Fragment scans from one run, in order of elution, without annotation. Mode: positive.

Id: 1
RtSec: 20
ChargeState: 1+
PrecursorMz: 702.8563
productMz: [80.9457, 82.9448, 90.9751, 98.9180, 140.0676, 158.9603, 178.9808, 237.0524, 274.9248, 326.9709]
intensity: [178, 31, 999, 44, 135, 103, 45, 58, 28, 30]

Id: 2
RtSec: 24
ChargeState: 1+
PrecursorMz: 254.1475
productMz: [56.9635, 68.0485, 70.0624, 98.9746, 99.0030, 155.9037, 217.0791]
intensity: [999, 162, 213, 43, 96, 47, 30]

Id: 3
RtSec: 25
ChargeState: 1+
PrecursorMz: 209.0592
productMz: [55.0151, 60.9867, 73.0214, 87.0041, 101.9866, 110.8958]
intensity: [31, 999, 129, 66, 130, 113]

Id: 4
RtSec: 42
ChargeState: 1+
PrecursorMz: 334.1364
productMz: [56.0135, 97.0215, 98.0581, 99.0464, 107.0477, 112.9560, 122.0188, 123.0374, 134.0565, 144.0829, 151.9196, 152.0520, 162.9907, 165.0144, 172.0322, 178.0041, 178.9895, 191.0102, 219.0380, 222.8815, 247.8510, 282.8635]
intensity: [191, 127, 318, 231, 289, 317, 999, 456, 131, 207, 153, 135, 323, 578, 393, 156, 431, 384, 207, 153, 102, 130]

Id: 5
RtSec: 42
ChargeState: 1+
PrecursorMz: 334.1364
productMz: [91.0536, 98.0618, 98.9780, 100.0715, 105.0440, 107.0456, 113.0621, 122.9974, 127.0335, 130.0115, 131.0179, 136.0360, 137.0228, 162.0440, 163.0010, 178.0093, 183.9823, 189.9420, 191.0084, 193.0251, 208.0188, 220.0380]
intensity: [999, 488, 831, 326, 463, 727, 277, 260, 627, 742, 298, 403, 459, 771, 411, 737, 878, 389, 287, 470, 671, 705]

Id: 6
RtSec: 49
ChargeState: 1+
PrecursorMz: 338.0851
productMz: [55.0221, 56.9397, 85.0097, 85.9814, 103.0017, 107.0053, 107.9591, 109.0254, 121.9661, 123.0010, 134.9496, 135.0016, 152.0057, 162.9954, 164.0220, 165.0367, 179.0290, 184.0766]
intensity: [283, 256, 384, 240, 679, 299, 409, 494, 33, 999, 430, 475, 285, 419, 558, 266, 672, 346]

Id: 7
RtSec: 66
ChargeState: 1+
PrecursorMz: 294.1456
productMz: [51.0148, 52.0245, 53.0314, 55.0111, 56.0045, 56.0425, 57.0259, 58.0235, 58.0588, 65.0314, 77.0274, 79.0094, 81.0231, 84.0339, 85.0635, 90.0291, 106.9992, 109.0126, 110.0148, 136.0205, 137.0077, 181.0390]
intensity: [90, 102, 532, 999, 86, 559, 185, 119, 383, 85, 103, 154, 624, 36, 51, 177, 201, 48, 60, 76, 296, 56]

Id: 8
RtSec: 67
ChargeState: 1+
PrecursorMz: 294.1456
productMz: [51.0153, 53.0329, 55.0113, 56.0041, 56.0218, 56.0432, 57.0288, 58.0229, 58.0580, 59.0583, 63.0134, 65.0289, 68.0421, 81.0245, 82.0270, 96.0387, 107.0005, 109.0163, 117.0472, 130.9887, 137.0068, 154.9662]
intensity: [148, 999, 741, 52, 90, 450, 165, 75, 623, 40, 85, 74, 193, 670, 66, 88, 88, 144, 42, 52, 324, 45]

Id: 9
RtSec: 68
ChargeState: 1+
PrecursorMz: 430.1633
productMz: [53.0334, 55.0121, 56.0040, 56.0429, 57.0254, 58.0580, 69.0353, 81.0248, 84.0355, 86.0510, 106.9993, 109.0167, 137.0086, 138.0095, 141.0835]
intensity: [87, 105, 21, 97, 59, 327, 21, 363, 56, 22, 85, 156, 999, 116, 26]

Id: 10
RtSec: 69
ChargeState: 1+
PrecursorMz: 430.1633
productMz: [53.0318, 55.0116, 56.0438, 57.0284, 58.0320, 58.0591, 59.0630, 81.0246, 84.0363, 86.0494, 107.0008, 109.0162, 137.0089, 138.0124, 150.0392, 192.0429]
intensity: [72, 59, 53, 29, 26, 201, 22, 256, 31, 28, 86, 175, 999, 60, 24, 23]

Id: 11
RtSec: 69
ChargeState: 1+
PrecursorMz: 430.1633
productMz: [53.0325, 55.0125, 56.0121, 56.0430, 57.0282, 58.0592, 75.0820, 81.0245, 83.0295, 84.0361, 84.0711, 86.0494, 101.0592, 107.0006, 109.0161, 110.0187, 136.0231, 137.0084, 138.0094, 140.1023, 141.0814, 164.0510]
intensity: [133, 88, 23, 107, 54, 239, 35, 270, 21, 81, 24, 32, 25, 131, 181, 26, 24, 999, 80, 23, 30, 32]

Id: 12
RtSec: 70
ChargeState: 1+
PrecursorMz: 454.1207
productMz: [57.0278, 172.9981, 177.9906, 178.9731, 185.0008, 185.9913, 186.9743, 187.9712, 227.0036, 238.9911, 239.9970, 240.9815, 241.9931, 242.0061, 267.9945, 280.0262, 292.9831, 294.9693, 294.9913, 295.9775, 296.0138, 306.9935]
intensity: [293, 156, 230, 134, 190, 148, 186, 140, 155, 828, 474, 999, 162, 162, 131, 126, 176, 247, 300, 210, 270, 204]

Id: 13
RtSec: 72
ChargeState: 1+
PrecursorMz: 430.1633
productMz: [53.0316, 55.0105, 56.0436, 57.0267, 58.0592, 60.0363, 75.0821, 81.0236, 84.0337, 85.0648, 86.0498, 101.0581, 107.0001, 109.0164, 115.0736, 136.0215, 137.0085, 138.0104, 139.0118, 194.0577]
intensity: [67, 76, 190, 60, 299, 21, 39, 435, 25, 45, 39, 25, 178, 163, 29, 23, 999, 75, 25, 26]

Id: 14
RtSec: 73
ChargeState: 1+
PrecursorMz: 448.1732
productMz: [53.0485, 55.0290, 56.0596, 58.0755, 63.0360, 74.0736, 81.0481, 82.0491, 86.0749, 107.0310, 109.0476, 110.0487, 137.0488, 138.0501]
intensity: [57, 30, 106, 120, 28, 199, 237, 33, 45, 85, 140, 26, 999, 47]

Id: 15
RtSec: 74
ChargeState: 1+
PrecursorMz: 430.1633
productMz: [51.0256, 53.0413, 55.0218, 56.0162, 56.0524, 57.0365, 58.0689, 59.0692, 74.0635, 81.0380, 84.0491, 86.0640, 101.0785, 107.0195, 109.0353, 110.0382, 136.0478, 137.0322, 138.0370, 146.0097, 192.0780, 194.1004]
intensity: [29, 118, 117, 38, 219, 60, 285, 41, 31, 489, 124, 97, 25, 107, 250, 26, 22, 999, 95, 24, 41, 22]

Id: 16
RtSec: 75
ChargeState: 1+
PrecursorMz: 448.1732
productMz: [53.0426, 55.0220, 56.0529, 57.0369, 58.0318, 58.0689, 74.0645, 81.0393, 84.0496, 109.0351, 123.0964, 137.0327, 138.0360, 140.1250, 148.0476, 194.0942]
intensity: [50, 44, 165, 26, 30, 59, 289, 199, 30, 167, 28, 999, 101, 24, 20, 56]

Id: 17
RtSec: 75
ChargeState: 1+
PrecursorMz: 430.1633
productMz: [53.0417, 55.0213, 56.0529, 57.0376, 58.0692, 70.0677, 81.0384, 84.0503, 86.0626, 107.0185, 109.0348, 115.1016, 137.0327, 138.0351, 164.0786]
intensity: [84, 80, 110, 108, 287, 20, 329, 63, 46, 115, 156, 21, 999, 65, 36]

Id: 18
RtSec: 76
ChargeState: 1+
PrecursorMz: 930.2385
productMz: [246.9939, 286.0284, 289.9969, 291.0070, 292.0049, 304.0386, 325.9519, 326.9541, 327.9506, 331.0396, 332.0341, 333.0279, 347.0582, 348.0619, 364.9992, 383.0071, 384.0089, 426.0100, 450.0395, 465.0636, 483.0711, 484.0779]
intensity: [116, 51, 59, 185, 58, 103, 999, 163, 54, 183, 189, 53, 830, 338, 101, 370, 58, 149, 49, 143, 227, 62]

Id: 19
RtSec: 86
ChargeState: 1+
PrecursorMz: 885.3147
productMz: [56.0496, 101.0702, 137.0220, 163.0167, 192.0676, 194.0811, 218.0606, 219.0930, 220.0607, 245.0733, 255.0460, 259.0865, 277.1203, 281.0284, 285.1020, 294.1350, 302.1315, 303.1150, 420.1283, 437.1454, 438.1483, 439.1511]
intensity: [52, 43, 143, 60, 46, 68, 111, 112, 66, 105, 94, 56, 63, 122, 130, 47, 59, 158, 47, 46, 999, 237]

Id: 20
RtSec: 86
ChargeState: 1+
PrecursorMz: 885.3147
productMz: [56.0487, 58.0650, 137.0246, 141.1017, 163.0188, 193.0996, 194.0817, 202.0700, 218.0616, 219.0971, 245.0717, 255.0438, 259.0862, 281.0248, 285.1075, 302.1315, 303.1143, 383.1091, 420.1367, 421.1290, 438.1482, 439.1528]
intensity: [49, 42, 82, 42, 59, 52, 64, 52, 59, 69, 63, 138, 49, 111, 177, 92, 211, 39, 48, 39, 999, 237]

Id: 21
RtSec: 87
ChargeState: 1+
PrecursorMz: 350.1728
productMz: [53.0215, 54.0241, 55.0003, 55.0369, 55.9951, 56.0315, 57.0148, 58.0460, 60.0258, 65.0163, 70.0407, 72.0199, 72.0584, 73.0598, 81.0078, 84.0180, 85.0183, 98.0612, 106.9793, 108.9922, 135.9975, 136.9793]
intensity: [407, 62, 353, 605, 186, 353, 157, 155, 62, 119, 88, 63, 559, 91, 999, 123, 91, 60, 258, 222, 70, 411]

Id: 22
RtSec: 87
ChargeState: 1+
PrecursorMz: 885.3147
productMz: [56.0304, 136.9808, 141.0551, 176.0103, 194.0146, 201.9987, 217.9885, 219.0212, 219.9894, 220.0243, 244.9897, 245.9723, 254.9660, 259.0036, 280.9287, 285.0086, 302.0277, 303.0226, 420.0041, 437.0071, 438.0052, 439.0056]
intensity: [199, 128, 96, 68, 125, 63, 122, 149, 70, 65, 105, 69, 140, 105, 155, 191, 93, 195, 135, 74, 999, 354]

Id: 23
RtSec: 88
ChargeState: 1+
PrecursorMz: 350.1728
productMz: [53.0212, 55.0010, 55.0357, 55.9944, 56.0315, 57.0154, 57.0338, 58.0464, 60.0223, 72.0576, 77.0135, 81.0074, 81.0301, 82.0077, 98.0290, 98.0647, 100.0637, 106.9759, 108.9926, 135.9922, 136.9785, 137.9804]
intensity: [349, 364, 276, 50, 850, 244, 48, 144, 82, 788, 58, 999, 57, 50, 59, 58, 104, 311, 247, 81, 527, 65]

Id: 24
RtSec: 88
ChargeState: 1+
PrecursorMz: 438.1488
productMz: [55.9953, 56.0310, 57.0167, 58.0476, 106.9795, 106.9923, 108.9925, 111.0357, 127.0121, 134.9857, 135.9934, 136.9793, 146.9732, 161.9832, 162.9676, 166.0595, 171.0043, 172.9932, 198.9906, 217.9902, 224.9701, 254.9624]
intensity: [181, 547, 114, 157, 212, 224, 83, 426, 180, 108, 114, 253, 122, 416, 999, 80, 220, 80, 330, 201, 91, 330]

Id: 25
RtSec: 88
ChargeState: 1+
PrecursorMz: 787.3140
productMz: [58.0458, 70.0421, 98.0622, 114.0523, 136.9799, 137.9791, 141.0542, 161.9834, 162.9658, 217.9909, 244.9912, 256.9863, 259.0061, 280.9351, 285.0099, 299.0242, 302.0418, 303.0194, 309.9882, 317.0309, 438.0003, 452.0174]
intensity: [526, 334, 354, 936, 671, 374, 319, 300, 956, 560, 526, 706, 300, 782, 999, 490, 296, 528, 348, 607, 563, 835]

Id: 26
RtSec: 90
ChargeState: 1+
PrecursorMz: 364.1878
productMz: [53.0220, 54.0232, 55.0001, 55.0365, 56.0318, 57.0152, 58.0464, 60.0248, 62.9997, 67.0308, 69.0471, 81.0079, 84.0178, 84.0514, 86.0673, 106.9790, 108.9931, 112.0775, 117.9867, 128.0681, 136.9791, 137.9843]
intensity: [366, 55, 454, 78, 244, 153, 106, 76, 61, 64, 248, 999, 66, 77, 245, 133, 255, 111, 46, 45, 694, 49]

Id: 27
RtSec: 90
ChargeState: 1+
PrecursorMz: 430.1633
productMz: [53.0215, 55.0000, 56.0318, 57.0161, 58.0467, 68.0266, 72.0587, 81.0084, 82.0085, 84.0195, 84.0557, 99.0335, 106.0447, 106.9790, 108.9939, 114.0542, 135.9960, 136.0266, 136.9800, 137.9832, 141.0583, 192.0050]
intensity: [56, 190, 96, 43, 209, 48, 22, 306, 24, 29, 28, 20, 22, 117, 172, 25, 53, 26, 999, 72, 24, 28]

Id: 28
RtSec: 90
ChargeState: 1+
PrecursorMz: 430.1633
productMz: [53.0214, 54.9994, 56.0309, 57.0138, 58.0458, 70.0456, 81.0070, 84.0180, 84.0532, 86.0328, 98.0516, 101.0351, 106.9785, 108.9925, 109.9960, 111.0508, 135.9915, 136.9790, 137.9794, 141.0544, 164.0129, 192.0027]
intensity: [141, 121, 165, 146, 332, 38, 444, 84, 48, 40, 35, 23, 210, 265, 36, 23, 31, 999, 110, 53, 50, 26]

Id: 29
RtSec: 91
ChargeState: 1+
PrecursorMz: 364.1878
productMz: [53.0205, 54.0245, 54.9997, 56.0307, 57.0144, 58.0459, 59.0302, 60.0242, 69.0483, 72.0420, 72.0579, 74.0364, 81.0071, 84.0163, 86.0678, 106.9757, 107.0348, 108.9897, 117.0142, 118.0224, 136.9807, 227.9587]
intensity: [398, 90, 444, 244, 62, 323, 168, 79, 425, 54, 57, 58, 999, 156, 564, 238, 103, 325, 55, 69, 459, 71]

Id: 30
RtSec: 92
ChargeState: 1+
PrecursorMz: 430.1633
productMz: [53.0327, 55.0115, 56.0428, 57.0271, 58.0588, 59.0449, 70.0546, 75.0822, 81.0245, 84.0352, 85.0670, 86.0492, 101.0573, 106.9997, 109.0152, 136.0238, 137.0084, 138.0118, 150.0387, 164.0421]
intensity: [83, 74, 172, 63, 240, 34, 21, 20, 293, 58, 24, 37, 23, 100, 195, 25, 999, 84, 38, 20]

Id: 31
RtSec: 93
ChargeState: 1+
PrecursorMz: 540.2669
productMz: [57.0269, 69.0265, 70.0291, 87.0339]
intensity: [45, 999, 104, 130]

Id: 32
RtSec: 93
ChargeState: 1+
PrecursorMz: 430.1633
productMz: [53.0316, 55.0115, 56.0428, 57.0262, 57.0453, 58.0220, 58.0590, 59.0436, 75.0828, 81.0247, 82.0251, 84.0350, 86.0498, 101.0587, 107.0020, 109.0156, 110.0179, 137.0085, 138.0111, 164.0502]
intensity: [88, 94, 255, 142, 34, 25, 254, 23, 33, 412, 41, 44, 67, 84, 110, 267, 23, 999, 113, 29]

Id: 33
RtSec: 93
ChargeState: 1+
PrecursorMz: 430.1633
productMz: [53.0322, 55.0118, 56.0059, 56.0131, 56.0437, 57.0283, 58.0586, 70.0552, 81.0245, 84.0348, 84.0686, 86.0484, 96.0341, 107.0008, 109.0153, 136.0249, 137.0078, 138.0113, 141.0863, 147.0311, 164.0494]
intensity: [76, 80, 53, 31, 73, 162, 388, 40, 326, 102, 24, 35, 23, 140, 227, 39, 999, 131, 25, 21, 21]

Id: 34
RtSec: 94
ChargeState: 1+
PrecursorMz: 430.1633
productMz: [53.0323, 55.0109, 56.0430, 57.0258, 58.0591, 59.0415, 70.0547, 81.0235, 82.0298, 84.0352, 86.0493, 107.0016, 109.0159, 137.0078, 138.0121, 141.0865, 147.0330, 192.0414, 193.0365]
intensity: [76, 77, 179, 56, 160, 23, 49, 274, 26, 94, 23, 63, 269, 999, 64, 26, 33, 21, 22]

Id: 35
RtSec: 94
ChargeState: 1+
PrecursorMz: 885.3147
productMz: [56.0423, 58.0594, 137.0072, 141.0841, 176.0493, 194.0611, 218.0385, 219.0679, 220.0394, 245.0443, 255.0129, 259.0614, 280.9901, 285.0688, 286.0734, 302.0941, 303.0818, 304.0792, 383.0592, 420.0912, 438.0964, 439.0998]
intensity: [116, 61, 257, 131, 53, 47, 64, 154, 77, 112, 113, 63, 124, 114, 40, 110, 176, 46, 39, 65, 999, 258]

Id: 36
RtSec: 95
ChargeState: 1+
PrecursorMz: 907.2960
productMz: [158.9853, 198.0980, 199.1005, 215.0530, 301.9894, 316.0911, 317.0925, 320.9802, 334.1024, 342.0828, 343.0872, 403.0238, 410.0446, 442.0763, 443.0599, 452.0901, 454.0652, 460.0784, 461.0728, 478.0845, 591.1774, 598.0704]
intensity: [62, 251, 49, 124, 52, 667, 139, 63, 204, 999, 226, 59, 77, 54, 71, 60, 213, 550, 231, 93, 55, 61]

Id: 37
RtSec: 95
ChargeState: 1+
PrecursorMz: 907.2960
productMz: [198.0561, 199.0623, 215.0070, 303.0143, 316.0226, 317.0253, 324.0085, 334.0269, 335.0305, 341.0166, 342.0092, 343.0106, 409.9525, 435.9613, 438.0052, 441.9694, 451.9998, 453.9684, 459.9792, 460.9778, 477.9827, 499.0837]
intensity: [401, 77, 103, 77, 999, 175, 57, 201, 78, 97, 844, 130, 98, 70, 62, 241, 62, 125, 834, 206, 225, 74]

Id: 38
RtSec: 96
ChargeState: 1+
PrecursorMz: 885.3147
productMz: [57.0230, 136.9677, 141.0435, 162.9572, 191.9877, 194.0042, 217.9780, 219.0085, 244.9792, 254.9529, 277.0208, 280.9226, 284.9991, 302.0175, 303.0039, 316.0087, 354.9822, 381.9361, 382.9730, 419.9897, 437.9951, 438.9971]
intensity: [44, 200, 87, 47, 70, 112, 113, 57, 65, 49, 52, 74, 157, 114, 197, 58, 41, 40, 54, 65, 999, 257]

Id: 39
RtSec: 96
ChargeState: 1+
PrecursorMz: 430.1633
productMz: [53.0216, 55.0001, 56.0307, 57.0149, 57.0359, 58.0463, 70.0409, 77.0133, 81.0079, 82.0109, 84.0164, 86.0324, 99.0326, 101.0364, 106.9779, 108.9932, 136.9789, 137.9836, 146.9957, 150.0034, 165.9951, 194.0118]
intensity: [257, 151, 211, 76, 27, 344, 99, 30, 541, 27, 97, 24, 62, 48, 108, 353, 999, 87, 33, 42, 26, 33]

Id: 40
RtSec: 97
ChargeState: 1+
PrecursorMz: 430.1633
productMz: [53.0205, 55.0008, 56.0307, 57.0163, 58.0461, 70.0426, 74.0366, 81.0067, 84.0160, 85.0488, 86.0325, 106.9786, 108.9936, 113.0338, 115.0461, 118.0249, 136.9797, 137.9810, 141.0507, 146.0125, 193.0272]
intensity: [80, 165, 105, 32, 310, 49, 26, 311, 84, 47, 49, 139, 210, 26, 22, 32, 999, 106, 25, 26, 34]

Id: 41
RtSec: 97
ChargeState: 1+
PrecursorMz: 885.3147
productMz: [56.0491, 137.0232, 176.0668, 194.0803, 202.0676, 218.0600, 219.0951, 220.0757, 245.0724, 255.0423, 275.0816, 281.0255, 285.1031, 302.1279, 303.1147, 316.1223, 364.0679, 383.1018, 420.1331, 438.1475, 439.1459, 440.1536]
intensity: [97, 99, 55, 65, 47, 101, 58, 42, 76, 55, 34, 66, 134, 118, 229, 38, 39, 49, 41, 999, 245, 44]

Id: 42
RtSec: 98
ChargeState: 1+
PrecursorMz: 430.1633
productMz: [53.0221, 55.0002, 55.0367, 55.9965, 56.0309, 57.0134, 58.0472, 79.0282, 81.0081, 84.0168, 84.0519, 86.0321, 91.0237, 105.0365, 106.9781, 108.9936, 135.9945, 136.9797, 137.9832, 143.0387, 145.0570, 147.0674]
intensity: [113, 102, 57, 43, 191, 51, 249, 51, 320, 43, 32, 30, 56, 30, 126, 156, 40, 999, 49, 29, 27, 44]

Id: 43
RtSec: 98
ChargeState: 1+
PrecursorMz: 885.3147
productMz: [56.0315, 136.9795, 141.0578, 176.0185, 193.0323, 194.0188, 195.0200, 201.9996, 217.9954, 219.0223, 244.9949, 254.9620, 259.0021, 277.0296, 280.9330, 281.9379, 285.0154, 302.0326, 303.0184, 438.0090, 439.0117, 458.9840]
intensity: [127, 91, 39, 64, 44, 109, 42, 43, 80, 70, 60, 86, 55, 38, 65, 40, 182, 102, 238, 999, 186, 40]

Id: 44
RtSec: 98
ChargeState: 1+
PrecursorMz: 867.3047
productMz: [56.0318, 58.0474, 127.0447, 136.9799, 141.0554, 176.0173, 194.0241, 202.0045, 217.9947, 219.0247, 244.9923, 254.9672, 259.0086, 277.0313, 280.9376, 284.0263, 285.0154, 302.0331, 303.0185, 337.9716, 438.0106, 439.0132]
intensity: [119, 88, 86, 231, 133, 107, 138, 98, 179, 215, 134, 171, 266, 104, 222, 117, 606, 312, 465, 134, 999, 288]

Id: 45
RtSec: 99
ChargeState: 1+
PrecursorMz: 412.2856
productMz: [55.0367, 67.0319, 76.0142, 77.0118, 79.0287, 81.0435, 91.0244, 93.0384, 95.0531, 105.0368, 106.0385, 107.0491, 109.0630, 117.0339, 119.0472, 128.0191, 129.0309, 131.0416, 142.0313, 143.0406, 145.0546, 155.0338]
intensity: [822, 230, 266, 135, 437, 310, 999, 126, 150, 723, 127, 125, 324, 161, 181, 156, 266, 243, 164, 201, 165, 225]

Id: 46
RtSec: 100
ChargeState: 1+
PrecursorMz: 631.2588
productMz: [69.0104, 72.0561, 75.0177, 86.0654, 89.0777, 136.9779, 146.0111, 149.0429, 149.9728, 159.0044, 162.9677, 195.0008, 195.9995, 198.9873, 212.9975, 215.0563, 218.9929, 242.9977, 269.0090, 281.0078, 317.0466, 423.9132]
intensity: [378, 391, 155, 527, 200, 433, 350, 418, 161, 208, 271, 999, 487, 351, 143, 263, 321, 526, 373, 330, 284, 149]

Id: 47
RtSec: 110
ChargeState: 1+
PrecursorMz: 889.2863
productMz: [215.0301, 245.9934, 272.0377, 316.0551, 316.1032, 317.0569, 324.0382, 334.0086, 342.0441, 343.0399, 359.9813, 402.9785, 415.9943, 438.0398, 442.0159, 454.0153, 459.0281, 460.0286, 461.0280, 462.0281, 617.1143, 618.1116]
intensity: [115, 31, 27, 910, 31, 149, 25, 26, 39, 35, 31, 70, 27, 45, 123, 74, 39, 999, 291, 49, 122, 47]

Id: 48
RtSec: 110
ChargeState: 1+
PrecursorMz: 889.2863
productMz: [158.9689, 215.0286, 216.0322, 272.0378, 316.0562, 317.0584, 318.0499, 342.0405, 371.0116, 376.9991, 401.9727, 442.0151, 443.0156, 452.0380, 453.0413, 459.0232, 460.0254, 461.0243, 462.0246, 617.1026, 617.1244, 618.1049]
intensity: [61, 154, 62, 36, 792, 130, 52, 84, 41, 40, 51, 106, 46, 49, 39, 36, 999, 346, 60, 136, 120, 44]

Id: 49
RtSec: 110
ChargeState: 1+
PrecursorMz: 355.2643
productMz: [55.0417, 67.0381, 77.0209, 79.0348, 81.0510, 85.0457, 91.0330, 93.0472, 105.0457, 115.0272, 117.0419, 119.0556, 128.0328, 129.0409, 131.0573, 142.0427, 143.0518, 155.0488, 156.0560, 157.0643, 171.0780, 183.0762]
intensity: [997, 421, 568, 594, 458, 148, 999, 445, 618, 143, 140, 181, 122, 298, 107, 308, 238, 158, 123, 166, 114, 102]

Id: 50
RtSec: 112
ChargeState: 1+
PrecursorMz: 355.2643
productMz: [55.0246, 65.0065, 67.0205, 77.0018, 79.0175, 81.0329, 91.0135, 93.0275, 95.0423, 105.0247, 106.0263, 115.0022, 119.0357, 128.0100, 129.0193, 131.0327, 141.0167, 142.0220, 143.0293, 145.0446, 155.0232, 156.0307]
intensity: [674, 135, 350, 387, 436, 198, 999, 139, 194, 672, 131, 208, 199, 123, 178, 175, 128, 196, 283, 145, 270, 135]

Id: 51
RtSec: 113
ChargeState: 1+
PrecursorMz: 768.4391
productMz: [81.9922, 214.0074, 268.0155, 285.0724, 313.0441, 314.0421, 326.0322, 335.0518, 363.0667, 391.0558, 400.0348, 401.0394, 406.0664, 408.0036, 420.0838, 439.0263, 450.0707, 460.0646, 469.0268, 487.0294, 496.0452, 706.1205]
intensity: [327, 276, 241, 302, 999, 283, 353, 341, 251, 307, 852, 335, 353, 265, 307, 309, 345, 310, 357, 773, 323, 280]

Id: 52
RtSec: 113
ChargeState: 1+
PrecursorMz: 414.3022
productMz: [54.9943, 55.0318, 67.0263, 69.0407, 76.0070, 77.0062, 79.0215, 81.0365, 91.0158, 93.0308, 95.0460, 103.0100, 105.0261, 107.0411, 117.0200, 119.0352, 129.0199, 131.0295, 133.0438, 143.0234, 144.0325, 157.0359]
intensity: [156, 668, 744, 175, 316, 430, 408, 825, 912, 587, 566, 126, 999, 332, 168, 580, 141, 152, 121, 144, 121, 110]

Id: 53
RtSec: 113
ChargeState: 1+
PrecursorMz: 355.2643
productMz: [55.0314, 67.0274, 69.0415, 77.0097, 79.0219, 81.0343, 91.0156, 93.0318, 105.0248, 115.0102, 117.0220, 119.0427, 120.0379, 127.0049, 129.0157, 131.0277, 133.0459, 141.0096, 142.0172, 143.0262, 146.0466, 171.0449]
intensity: [708, 424, 210, 164, 620, 278, 999, 333, 602, 172, 389, 261, 264, 167, 459, 345, 182, 234, 199, 293, 197, 170]

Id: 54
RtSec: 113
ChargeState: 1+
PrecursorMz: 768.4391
productMz: [141.9918, 150.9899, 227.0052, 282.0104, 313.0424, 314.0357, 319.0648, 370.0397, 382.0258, 391.0798, 400.0398, 401.0435, 406.0611, 409.0520, 411.0385, 435.0490, 450.0704, 452.0698, 457.0315, 469.0361, 487.0669, 551.0667]
intensity: [239, 307, 493, 339, 999, 224, 296, 689, 343, 255, 782, 351, 315, 214, 254, 268, 649, 362, 406, 270, 219, 250]

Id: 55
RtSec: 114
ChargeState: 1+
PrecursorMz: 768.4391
productMz: [107.0109, 212.0725, 234.1125, 238.1079, 313.2004, 319.2430, 323.1786, 365.2480, 370.2516, 383.2307, 400.2691, 400.3011, 401.2827, 406.3031, 426.2958, 432.3414, 439.3206, 457.3315, 469.3460, 485.3882, 488.3682, 725.7099]
intensity: [321, 369, 345, 461, 999, 335, 396, 435, 461, 468, 605, 463, 410, 441, 373, 317, 436, 350, 468, 447, 334, 340]

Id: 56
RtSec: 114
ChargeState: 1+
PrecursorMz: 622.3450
productMz: [56.9765, 68.9758, 111.0038, 121.0148, 125.0182, 137.0367, 181.0304, 181.0638, 193.0342, 195.0421, 227.0907, 228.0829, 239.1263, 241.1377, 251.1335, 291.1842, 319.1917, 326.2022, 337.2143, 350.2155, 378.2484, 379.2500]
intensity: [296, 391, 278, 269, 308, 349, 334, 302, 248, 253, 999, 309, 366, 251, 294, 600, 430, 259, 689, 370, 291, 464]

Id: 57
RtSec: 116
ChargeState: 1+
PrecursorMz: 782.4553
productMz: [167.0449, 185.0582, 327.2582, 328.2621, 382.2820, 396.3281, 406.3427, 414.3323, 433.3710, 441.3503, 442.3713, 450.3946, 452.3705, 453.3574, 453.3766, 466.3835, 478.3883, 479.3928, 501.4134, 502.4092, 708.6859, 721.6853]
intensity: [376, 475, 999, 942, 351, 441, 388, 982, 365, 417, 402, 591, 386, 494, 395, 343, 378, 353, 381, 401, 433, 425]

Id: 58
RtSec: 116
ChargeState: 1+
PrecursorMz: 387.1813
productMz: [50.9930, 65.0113, 77.0132, 78.0155, 79.0295, 91.0316, 103.0353, 105.0518, 106.0545]
intensity: [36, 28, 527, 51, 539, 88, 202, 999, 58]

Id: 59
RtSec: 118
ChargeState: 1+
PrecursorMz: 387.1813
productMz: [51.0175, 55.0136, 65.0301, 69.0272, 77.0297, 78.0329, 79.0451, 81.0232, 88.0128, 91.0434, 103.0434, 105.0582, 106.0616, 131.0463]
intensity: [61, 26, 26, 28, 433, 31, 423, 23, 32, 52, 273, 999, 88, 22]

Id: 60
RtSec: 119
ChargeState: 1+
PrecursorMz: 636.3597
productMz: [98.0122, 182.1284, 195.0827, 211.0431, 226.0914, 232.1079, 241.0507, 250.1049, 281.0705, 281.0868, 307.1210, 310.0948, 320.1280, 332.1159, 337.1273, 338.1411, 340.0780, 348.1447, 361.1148, 378.1633, 406.1453, 424.1469]
intensity: [189, 188, 304, 448, 165, 258, 218, 292, 287, 223, 380, 389, 168, 193, 999, 289, 197, 212, 181, 200, 289, 445]

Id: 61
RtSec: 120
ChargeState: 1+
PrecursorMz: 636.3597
productMz: [86.1143, 87.0611, 128.0544, 137.0442, 154.0302, 181.1228, 193.0574, 211.1017, 222.1475, 227.1391, 231.1814, 241.0804, 263.1750, 285.1897, 289.1998, 291.2204, 292.1703, 322.1877, 337.2252, 338.2426, 349.2594, 424.2733]
intensity: [359, 329, 999, 570, 533, 340, 430, 436, 435, 471, 340, 473, 370, 350, 560, 675, 470, 422, 916, 384, 338, 560]

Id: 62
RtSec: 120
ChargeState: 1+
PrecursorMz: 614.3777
productMz: [55.0637, 56.0587, 57.0429, 57.0642, 57.0788, 60.0545, 69.0804, 72.0933, 74.0729, 82.0798, 84.0578, 86.0735, 86.1106, 98.0760, 102.0728, 109.1207, 125.0904, 127.1348, 182.1840, 210.1853, 249.1936, 269.2320]
intensity: [76, 317, 124, 75, 393, 460, 71, 999, 507, 66, 83, 67, 347, 74, 100, 103, 111, 411, 416, 154, 66, 96]

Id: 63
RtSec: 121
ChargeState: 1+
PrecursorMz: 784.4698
productMz: [151.0734, 253.1948, 296.1949, 314.1777, 321.2642, 327.2419, 365.2981, 384.2704, 408.3103, 410.2520, 414.2968, 415.2832, 434.3384, 440.2729, 441.2983, 452.3514, 454.3235, 471.3179, 483.3126, 484.3251, 501.3376, 597.4349]
intensity: [583, 452, 403, 310, 283, 859, 285, 794, 709, 512, 999, 833, 296, 342, 270, 852, 572, 286, 800, 279, 824, 280]

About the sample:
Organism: Antarctic bacteria
Instrument: Agilent QTOF
Preparation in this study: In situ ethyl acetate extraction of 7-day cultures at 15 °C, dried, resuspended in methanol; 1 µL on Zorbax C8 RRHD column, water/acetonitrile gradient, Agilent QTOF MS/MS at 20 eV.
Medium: CGA
Project: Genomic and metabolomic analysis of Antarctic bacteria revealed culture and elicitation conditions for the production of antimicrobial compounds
